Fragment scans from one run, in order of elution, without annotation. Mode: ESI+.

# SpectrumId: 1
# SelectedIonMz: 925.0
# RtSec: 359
      m/z abundance
-------------------
    922.0       999
    923.0       333
    789.8        59
    678.0        54
    566.0        50
    791.0        49
    418.1        45
    677.8        44
    524.0        43
    665.5        43
    319.9        42
    409.9        42
    434.0        42
    340.9        41
    551.7        41
    658.0        41
    729.7        41
    346.1        40
    905.8        40
    710.1        39
    790.0        38
    501.9        37

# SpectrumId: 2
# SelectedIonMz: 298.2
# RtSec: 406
      m/z abundance
-------------------
    298.2       999
    167.1       549
    191.1       323
    193.1       279
    161.1       219
    296.1       161
    168.1       152
    249.9       120
    211.0       102
    230.5       102
    239.2        98
    173.1        96
    282.6        94
    183.9        92
    212.9        92
    222.0        91
    233.2        87
    174.9        85
    211.2        85
    291.6        85
    204.1        83
    131.0        80

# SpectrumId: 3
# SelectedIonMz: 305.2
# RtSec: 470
      m/z abundance
-------------------
    305.2       999
    263.9       112
    246.9       103
    255.9        70
    227.9        66
    142.0        62
    285.2        60
    285.0        57
    305.1        56
    238.9        53
    230.8        52
    232.0        50
    263.7        50
    303.0        50
    303.2        50
    303.2        50
    245.9        49

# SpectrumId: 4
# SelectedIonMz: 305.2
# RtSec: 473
      m/z abundance
-------------------
    305.2       999
    263.9       138
    292.5       110
    209.1       100
    122.3        98
    254.1        98
    254.8        96
    229.9        91
    171.9        87
     65.0        84
    119.9        80
    227.9        80
    282.9        79
    287.1        77
    305.2        77
    189.1        75
    263.9        75
    269.1        75
    125.8        73
    264.9        73
    228.9        72
    149.0        70

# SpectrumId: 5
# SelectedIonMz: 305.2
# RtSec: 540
      m/z abundance
-------------------
    305.2       999
    265.9       129
    292.5        96
    277.0        93
    287.4        88
    127.0        86
    282.6        84
    281.9        83
    121.0        81
    245.9        81
    138.0        79
    222.0        79
    247.1        79
    263.6        74
    302.4        74
    288.0        72
    170.0        67
    303.0        67
    127.5        65
    180.9        65
    209.9        64
    290.6        64

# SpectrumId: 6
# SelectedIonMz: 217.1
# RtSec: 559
      m/z abundance
-------------------
    217.1       999
    113.4       102
    159.0       102
    137.1        90
    182.5        89
    202.1        86
    173.8        81
    214.9        81
     89.6        80
    126.0        75
     64.6        73
     85.7        73
    164.9        70
    200.9        69
    207.1        69
    201.9        67
    156.6        66
    194.9        64
     50.8        63
    205.2        63
    133.1        58
    217.2        58

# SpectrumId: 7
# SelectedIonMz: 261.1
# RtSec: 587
      m/z abundance
-------------------
    261.1       999
    219.6        52
    104.3        47
    200.0        47
    191.1        43
     55.3        43
    130.3        43
    192.6        38
    256.8        37
     57.9        35
     48.9        35
     47.2        34
    117.7        34
    218.9        34
    243.3        34
     86.3        33
    224.0        33
    167.1        32
    151.1        32
    227.9        32
    192.8        31
    120.8        30

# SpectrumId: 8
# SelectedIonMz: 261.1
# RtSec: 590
      m/z abundance
-------------------
    261.1       999
    105.1        85
     45.6        84
    239.6        84
    214.3        79
    173.2        75
    184.6        75
    129.1        70
    219.2        69
    217.1        67
    243.8        67
    159.3        64
    169.5        64
    197.1        60
    203.2        60
    166.9        58
    244.9        55
    132.9        54
    221.0        54
    154.0        52
    182.9        52

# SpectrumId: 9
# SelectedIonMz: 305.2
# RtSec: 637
      m/z abundance
-------------------
    305.2       999
    245.9       122
    111.4        81
     85.1        70
    190.3        67
    171.0        65
    143.1        64
    190.9        62
    271.4        62
    209.0        61
    246.2        59
    272.0        58
    150.7        57
    305.2        57
    203.4        56
    268.9        56
    251.6        55
    264.8        55
    287.4        50
    208.0        49
    189.3        48
    262.9        48

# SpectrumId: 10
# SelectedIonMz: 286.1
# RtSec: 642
      m/z abundance
-------------------
    286.1       999
    213.1       755
    217.1       609
    249.2       479
    164.9       463
    240.5       455
    258.8       430
    245.9       422
    224.0       406
    251.5       398
    143.9       374
    133.1       365
    113.9       341
    234.7       341
    257.6       341
    256.1       333
     87.8       325
    114.5       325
    286.0       325
    286.3       325
    227.2       317
    179.8       309

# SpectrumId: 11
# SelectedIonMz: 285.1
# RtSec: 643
      m/z abundance
-------------------
    285.1       999
    283.2       114
    213.1        67
    145.0        61
    285.1        60
    198.5        58
    255.1        54
    172.1        53
    250.6        53
    171.2        49
    197.7        49
    234.1        49
    113.4        48
    227.1        48
    196.9        47
    252.9        47
    160.0        46
    219.5        46
     72.9        45
    191.1        44
    190.7        43
    254.4        43

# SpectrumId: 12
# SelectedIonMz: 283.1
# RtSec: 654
      m/z abundance
-------------------
    283.1       999
    211.1       308
    281.1       115
     97.1        56
    102.4        49
    226.1        47
     46.2        45
    237.4        45
    269.1        45
    183.9        44
    214.4        44
    169.1        41
    114.8        39
    145.8        39
     63.8        38
    274.1        38
     86.3        37
    165.1        37
    218.5        37
    265.9        37
     72.1        37
     91.3        37

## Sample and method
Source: Peltigera hymenina (lichen)
Mass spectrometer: maXis
Sample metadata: method: UHPLC C18, Maxis Q-TOF, positive ESI; extract: 50:50 acetonitrile/water; material: lichen surface scrape
Data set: Peltigera sp Lichen Average Surface Scrape
MassIVE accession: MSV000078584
